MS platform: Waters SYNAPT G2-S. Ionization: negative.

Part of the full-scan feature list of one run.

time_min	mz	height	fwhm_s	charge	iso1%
0.56	272.959	1.5e5	5	1	25
0.56	158.978	4.3e4	5	1	13
0.56	114.988	9.0e3	5	-	-
0.59	164.935	1.2e4	4	-	-
0.59	278.915	1.1e4	5	-	-
0.59	288.936	9.7e3	5	-	-
0.59	174.956	5.0e3	6	-	-
0.59	180.912	4.1e3	6	-	-
0.60	112.985	1.4e4	4	-	-
0.60	232.922	6.1e3	6	-	-
0.60	226.966	4.5e3	7	-	-
0.65	124.007	2.7e4	4	-	-
0.65	165.040	1.9e4	4	-	-
0.65	215.033	4.9e3	6	-	-
0.65	124.991	4.5e3	6	-	-
0.65	391.102	4.5e3	3	-	-
0.67	195.051	2.3e5	4	1	5
0.67	179.056	5.8e4	4	1	6
0.67	191.056	4.1e4	4	-	-
0.67	135.030	2.0e4	4	-	-
0.67	701.193	1.7e4	5	1	25
0.67	665.216	1.7e4	4	1	25
0.67	161.045	1.5e4	4	-	-
0.67	177.040	1.4e4	4	-	-
0.67	129.019	8.3e3	6	-	-
0.67	711.222	7.3e3	4	1	30
0.67	451.112	4.6e3	3	-	-
0.67	262.057	4.2e3	3	-	-
0.67	159.030	4.1e3	4	-	-
0.67	193.035	3.5e3	6	-	-
0.67	300.040	3.4e3	3	-	-
0.67	604.174	2.8e3	3	1	17
0.67	152.986	2.7e3	3	-	-
0.67	212.024	2.7e3	4	-	-
0.69	377.086	3.2e5	4	1	9
0.69	341.109	2.3e5	4	1	10
0.69	683.227	3.8e4	3	-	-
0.69	439.081	3.2e4	4	1	12
0.69	719.203	2.2e4	3	1	23
0.69	387.114	2.0e4	3	1	13
0.69	209.030	1.3e4	3	-	-
0.69	503.163	9.6e3	4	1	23
0.69	549.168	5.0e3	4	-	-
0.69	845.279	4.4e3	3	-	-
0.69	521.173	4.2e3	3	-	-
0.69	209.067	4.1e3	4	-	-
0.69	763.186	3.7e3	7	1	13
0.69	131.034	3.3e3	5	-	-
0.71	539.139	3.9e4	4	1	15
0.71	149.045	3.2e4	4	1	5
0.71	351.057	1.9e4	4	1	14
0.71	881.257	5.5e3	3	-	-
0.71	155.009	5.3e3	3	-	-
0.71	486.147	5.0e3	4	-	-
0.71	111.020	3.5e3	6	-	-
0.71	144.030	2.9e3	4	-	-
0.72	166.018	7.1e4	5	1	5
0.72	133.014	2.8e4	4	-	-
0.72	154.998	9.4e3	4	-	-
0.72	601.132	6.7e3	6	1	25
0.72	117.019	2.7e3	5	-	-
0.74	149.009	3.2e4	5	1	4
0.74	196.028	1.2e4	5	-	-
0.74	115.003	1.2e4	5	-	-
0.74	649.185	3.8e3	4	-	-
0.74	369.104	3.0e3	4	-	-
0.77	145.014	1.8e4	5	1	7
0.77	224.024	9.6e3	7	-	-
0.77	124.007	8.0e3	6	-	-
0.77	313.018	7.0e3	5	1	11
0.77	101.024	6.7e3	5	-	-
0.77	271.991	5.5e3	4	1	16
0.79	254.981	1.9e5	3	1	5
0.79	175.024	4.0e4	3	1	5
0.79	264.963	2.4e3	5	-	-
0.80	322.044	6.5e3	4	1	11
0.80	216.909	2.7e3	9	-	-
0.80	1087.290	2.5e3	4	1	41
0.82	310.969	4.4e3	6	1	11
0.84	191.020	1.0e6	5	1	4
0.84	111.008	5.3e5	5	1	4
0.84	173.009	4.2e4	5	1	7
0.84	129.019	2.9e4	12	1	5
0.84	405.028	1.8e4	5	1	13
0.84	130.998	6.9e3	10	1	5
0.84	435.958	6.6e3	4	1	23
0.84	421.001	3.5e3	10	-	-
0.85	383.047	4.6e3	7	1	14
0.87	147.029	6.0e3	8	1	7
0.89	167.021	2.3e4	5	-	-
0.89	173.986	1.6e4	3	-	-
0.89	254.981	1.6e4	4	-	-
0.89	323.028	7.1e3	3	-	-
0.89	203.997	5.4e3	5	-	-
0.89	362.051	4.8e3	3	-	-
0.89	175.025	4.4e3	4	-	-
0.89	111.020	2.5e3	3	-	-
0.91	467.092	5.7e3	4	1	19
0.92	351.057	7.1e3	6	-	-
0.92	293.034	4.6e3	4	-	-
0.92	424.049	3.1e3	8	1	11
0.95	249.007	7.6e3	5	1	10
0.97	210.044	3.3e3	3	-	-
1.00	245.012	3.1e3	3	-	-
1.02	344.040	2.7e4	4	-	-
1.02	442.007	6.6e3	4	-	-
1.02	128.035	4.8e3	6	-	-
1.02	220.975	3.3e3	3	-	-
1.02	170.045	2.9e3	5	-	-
1.02	243.062	2.5e3	3	-	-
1.02	611.044	2.5e3	7	-	-
1.04	159.029	3.0e4	5	1	7
1.04	188.056	1.5e4	5	1	7
1.04	115.040	1.2e4	5	1	6
1.04	249.007	5.2e3	4	-	-
1.04	472.149	2.6e3	3	-	-
1.04	570.117	2.4e3	4	1	26
1.05	204.981	3.9e3	11	-	-
1.09	222.991	1.1e4	5	-	-
1.11	269.125	9.4e3	4	-	-
1.11	367.092	8.6e3	4	-	-
1.11	157.014	6.7e3	8	-	-
1.11	175.024	4.2e3	8	-	-
1.13	344.039	3.3e3	5	-	-
1.15	147.029	1.1e4	7	1	4
1.15	205.035	3.4e3	5	-	-
1.15	117.019	3.3e3	5	-	-
1.17	263.023	1.3e4	6	-	-
1.17	634.071	5.3e3	3	1	21
1.19	303.029	9.8e3	4	-	-
1.24	265.119	2.9e4	4	-	-
1.24	194.927	9.2e3	5	-	-
1.27	279.995	9.3e4	4	1	8
1.27	200.002	7.7e3	4	-	-
1.27	399.945	4.1e3	4	-	-
1.29	161.045	1.8e4	6	1	6
1.29	424.037	1.1e4	4	-	-
1.29	143.034	2.7e3	6	-	-
1.32	324.072	4.3e3	5	-	-
1.33	267.073	2.0e4	3	1	10
1.33	129.019	4.0e3	9	1	10
1.33	218.996	2.4e3	8	1	12
1.35	328.044	7.3e3	4	1	15
1.35	173.009	4.1e3	9	-	-
1.37	216.909	6.8e3	39	-	-
1.37	651.095	3.2e3	4	-	-
1.37	174.076	2.6e3	8	-	-
1.39	275.023	3.0e3	4	-	-
1.40	279.995	8.4e3	4	-	-
1.42	204.980	1.5e4	5	1	5
1.42	188.002	1.5e4	4	1	7
1.42	252.054	2.5e3	3	-	-
1.44	319.066	9.8e3	4	1	14
1.44	182.045	5.3e3	4	-	-
1.44	234.991	2.5e3	7	-	-
1.45	215.103	1.2e4	5	-	-
1.47	205.035	2.8e3	6	-	-
1.50	194.049	1.1e4	4	1	9
1.53	463.109	2.2e4	3	1	18
1.53	561.077	8.8e3	3	1	18
1.55	230.114	5.5e3	4	-	-
1.55	187.108	2.4e3	4	-	-
1.57	142.050	2.7e3	6	-	-
1.59	268.050	3.9e3	3	-	-
1.60	338.091	2.7e3	3	1	14
1.62	283.068	1.3e4	3	-	-
1.62	204.981	6.8e3	6	1	10
1.62	252.054	2.6e3	6	-	-
1.64	202.072	2.3e4	3	-	-
1.64	336.072	5.3e3	5	1	12
1.65	329.051	1.1e4	4	-	-
1.65	131.034	7.6e3	4	-	-
1.65	147.066	5.7e3	7	-	-
1.65	270.109	3.0e3	6	-	-
1.68	215.103	2.4e4	4	-	-
1.68	218.996	1.0e4	10	1	7
1.68	111.008	3.2e3	19	-	-
1.70	395.028	6.4e3	6	1	14
1.70	137.024	4.7e3	5	-	-
1.70	283.140	3.7e3	4	-	-
1.70	296.100	2.8e3	5	-	-
1.72	203.001	8.0e3	4	-	-
1.72	340.104	5.3e3	3	1	21
1.72	227.997	3.6e3	4	-	-
1.72	331.067	2.4e3	7	-	-
1.72	222.040	2.4e3	3	-	-
1.73	241.082	1.3e4	3	-	-
1.73	142.050	7.7e3	3	-	-
1.73	285.061	4.5e3	3	-	-
1.73	147.066	2.9e3	4	-	-
1.73	173.045	2.5e3	4	-	-
1.75	301.056	1.6e5	4	-	-
1.75	113.024	1.3e4	4	1	5
1.75	277.083	6.7e3	5	1	15
1.75	175.024	5.8e3	4	-	-
1.75	305.081	5.4e3	4	-	-
1.77	263.022	3.7e4	4	1	9
1.77	507.135	3.5e4	6	-	-
1.77	229.119	1.8e4	4	-	-
1.77	188.092	1.1e4	5	1	12
1.77	164.071	6.6e3	3	-	-
1.77	264.000	6.6e3	3	-	-
1.77	317.051	5.3e3	4	-	-
1.77	128.035	4.7e3	4	-	-
1.77	246.991	4.6e3	4	-	-
1.77	187.108	3.3e3	4	-	-
1.79	401.108	1.4e4	3	-	-
1.79	220.064	1.1e4	3	-	-
1.79	259.129	8.6e3	3	-	-
1.79	167.034	2.8e3	4	-	-
1.79	329.087	2.5e3	6	-	-
1.80	295.130	5.6e4	4	1	13
1.80	161.045	4.7e4	4	1	6
1.80	144.066	3.8e4	4	-	-
1.80	225.088	9.6e3	4	-	-
1.80	477.088	9.6e3	3	-	-
1.80	287.124	7.7e3	3	-	-
1.80	101.024	6.6e3	4	-	-
1.80	337.027	3.3e3	6	-	-
1.80	311.122	3.0e3	6	-	-
1.80	509.101	2.4e3	3	-	-
1.82	218.103	7.5e4	4	-	-
1.82	357.082	7.3e4	4	-	-
1.82	285.145	1.0e4	4	-	-
1.82	255.050	8.2e3	4	-	-
1.82	183.029	7.7e3	6	-	-
1.82	359.061	4.0e3	7	-	-
1.82	244.028	3.9e3	4	-	-
1.82	380.155	3.5e3	3	-	-
1.82	156.066	2.5e3	6	-	-
1.82	220.976	2.4e3	7	-	-
1.84	380.062	1.6e4	16	1	19
1.84	206.996	4.3e3	4	-	-
1.84	299.124	4.1e3	4	-	-
1.84	389.071	3.7e3	5	-	-
1.84	249.007	3.5e3	10	-	-
1.84	277.119	3.1e3	6	-	-
1.84	313.092	3.0e3	6	-	-
1.84	131.035	3.0e3	5	-	-
1.84	279.108	3.0e3	5	-	-
1.84	139.039	2.8e3	9	-	-
1.84	352.104	2.5e3	7	-	-
1.84	186.076	2.4e3	6	-	-
1.87	315.071	3.6e4	8	1	13
1.87	208.064	9.9e3	4	-	-
1.87	128.035	8.8e3	5	-	-
1.87	242.012	3.4e3	4	-	-
1.87	271.129	3.3e3	7	-	-
1.87	176.037	3.3e3	4	-	-
1.87	265.088	3.1e3	5	-	-
1.87	197.045	2.7e3	5	-	-
1.88	233.012	2.5e4	6	1	8
1.88	274.002	1.7e4	6	-	-
1.88	218.996	1.3e4	6	-	-
1.88	247.028	1.1e4	6	1	10
1.88	303.072	1.0e4	5	1	12
1.88	328.067	9.2e3	5	-	-
1.88	266.066	4.3e3	3	-	-
1.88	264.090	3.7e3	5	-	-
1.90	308.081	3.9e4	3	-	-
1.90	216.981	3.5e4	4	-	-
1.90	137.024	6.8e3	4	-	-
1.90	278.070	3.8e3	5	-	-
1.90	227.103	3.4e3	7	-	-
1.90	329.081	3.1e3	7	-	-
1.90	184.061	2.4e3	6	-	-
1.92	261.007	2.8e5	4	1	7
1.92	217.017	1.0e5	3	1	7
1.92	204.030	5.1e4	4	1	9
1.92	160.040	4.5e4	4	-	-
1.92	232.976	1.2e4	4	1	8
1.92	204.981	1.1e4	5	-	-
1.92	137.060	8.3e3	8	-	-
1.92	153.019	3.5e3	6	-	-
1.92	282.989	3.0e3	4	-	-
1.92	125.024	2.8e3	5	-	-
1.93	246.992	6.9e4	5	1	6
1.93	409.081	2.5e4	5	-	-
1.93	272.060	1.9e4	4	1	11
1.93	167.034	9.2e3	4	-	-
1.93	276.054	5.7e3	4	-	-
1.93	203.001	4.5e3	5	-	-
1.93	415.088	4.5e3	4	-	-
1.93	370.079	4.4e3	5	-	-
1.93	369.083	4.0e3	5	-	-
1.93	274.039	3.8e3	3	-	-
1.93	267.097	2.4e3	4	-	-
1.95	407.065	8.5e3	6	-	-
1.95	203.082	8.0e3	6	-	-
1.95	315.072	7.5e3	3	-	-
1.95	308.117	5.1e3	4	-	-
1.95	285.061	5.0e3	6	-	-
1.95	284.125	4.8e3	5	-	-
1.95	302.135	3.3e3	3	-	-
1.95	715.230	2.6e3	5	1	29
1.95	202.108	2.5e3	4	-	-
1.97	181.050	5.1e4	3	1	8
1.97	238.075	1.4e4	4	-	-
1.97	274.093	1.3e4	3	-	-
1.97	593.152	1.1e4	3	-	-
1.97	163.040	9.8e3	3	-	-
1.97	202.018	9.4e3	5	-	-
1.97	135.045	5.0e3	3	-	-
1.97	609.146	3.8e3	4	1	42
1.97	234.079	2.5e3	5	-	-
1.99	329.030	4.6e4	3	-	-
1.99	355.067	9.8e3	10	-	-
1.99	258.991	9.2e3	6	1	10
1.99	191.019	5.1e3	34	-	-
1.99	188.093	5.0e3	4	-	-
1.99	399.093	4.3e3	4	-	-
1.99	176.038	3.5e3	4	-	-
1.99	309.011	3.0e3	6	-	-
1.99	228.087	2.6e3	10	-	-
1.99	116.035	2.4e3	4	-	-
2.00	230.997	2.0e5	7	1	7
2.00	433.114	3.1e4	4	1	19
2.00	151.040	1.4e4	7	1	12
2.00	324.072	1.1e4	3	-	-
2.00	372.094	1.1e4	5	-	-
2.00	414.141	5.5e3	3	-	-
2.00	475.110	4.9e3	4	-	-
2.00	335.134	3.9e3	8	1	11
2.00	299.077	3.8e3	6	-	-
2.00	304.049	3.8e3	4	-	-
2.00	175.097	3.6e3	3	-	-
2.00	306.101	3.0e3	5	-	-
2.00	263.022	2.7e3	5	-	-
2.00	317.124	2.5e3	5	-	-
2.02	144.045	3.3e4	5	1	11
2.02	302.034	1.2e4	11	1	14
2.02	301.056	5.6e3	5	-	-
2.02	137.024	5.2e3	5	-	-
2.02	280.105	2.7e3	4	-	-
2.05	222.077	1.2e5	4	1	9
2.05	285.062	5.2e4	4	1	11
2.05	421.078	1.1e4	6	-	-
2.05	156.067	8.1e3	5	-	-
2.05	286.003	6.5e3	7	1	14
2.05	178.087	2.9e3	7	-	-
2.05	227.997	2.8e3	6	-	-
2.05	389.181	2.5e3	7	-	-
2.05	356.070	2.5e3	10	-	-
2.05	209.030	2.5e3	9	-	-
2.07	204.981	3.0e5	5	1	5
2.07	336.073	2.2e5	3	1	12
2.07	160.040	3.6e4	3	1	9
2.07	175.025	2.7e4	5	1	5
2.07	125.024	2.7e4	5	1	6
2.07	113.024	1.9e4	5	1	6
2.07	278.107	1.6e4	4	-	-
2.07	365.145	1.0e4	5	-	-
2.07	329.088	7.6e3	5	-	-
2.07	358.054	5.7e3	3	-	-
2.07	190.054	4.5e3	6	-	-
2.07	128.035	3.9e3	5	-	-
2.07	123.008	3.5e3	5	-	-
2.07	457.182	3.4e3	6	-	-
2.08	497.077	3.3e3	3	-	-
2.08	172.097	2.6e3	3	-	-
2.08	274.129	2.5e3	3	-	-
2.10	188.986	6.8e5	5	1	5
2.10	109.029	7.4e4	5	1	5
2.10	247.028	4.2e4	4	1	10
2.10	293.124	6.5e3	9	1	14
2.10	292.086	4.9e3	7	1	14
2.10	167.071	4.8e3	4	-	-
2.10	400.962	4.1e3	4	-	-
2.10	176.002	3.6e3	4	-	-
2.12	158.082	6.0e4	4	1	6
2.12	341.088	1.9e4	6	1	15
2.12	206.046	1.3e4	4	-	-
2.12	162.055	9.0e3	4	-	-
2.12	272.060	8.5e3	4	-	-
2.12	407.101	7.5e3	3	-	-
2.12	409.094	7.1e3	3	-	-
2.12	383.099	2.7e3	5	-	-
2.12	327.109	2.5e3	4	-	-
2.13	175.061	5.8e4	4	-	-
2.13	115.039	8.7e3	4	-	-
2.13	113.060	3.6e3	4	-	-
2.13	214.108	2.6e3	8	-	-
2.13	189.112	2.5e3	4	-	-
2.15	433.114	2.4e4	4	1	21
2.15	220.061	2.2e4	3	1	13
2.15	319.140	7.6e3	5	1	16
2.15	455.069	5.7e3	5	-	-
2.15	153.019	2.7e3	4	-	-
2.15	348.131	2.4e3	4	-	-
2.17	443.168	4.0e4	4	1	17
2.17	294.101	2.2e4	3	-	-
2.17	281.114	7.9e3	6	-	-
2.17	405.213	7.7e3	4	-	-
2.17	375.130	6.1e3	3	-	-
2.17	382.057	4.9e3	18	1	23
2.17	241.119	4.4e3	5	-	-
2.17	457.183	4.2e3	4	-	-
2.17	100.003	3.9e3	3	-	-
2.17	119.050	3.1e3	3	-	-
2.17	255.089	2.6e3	4	-	-
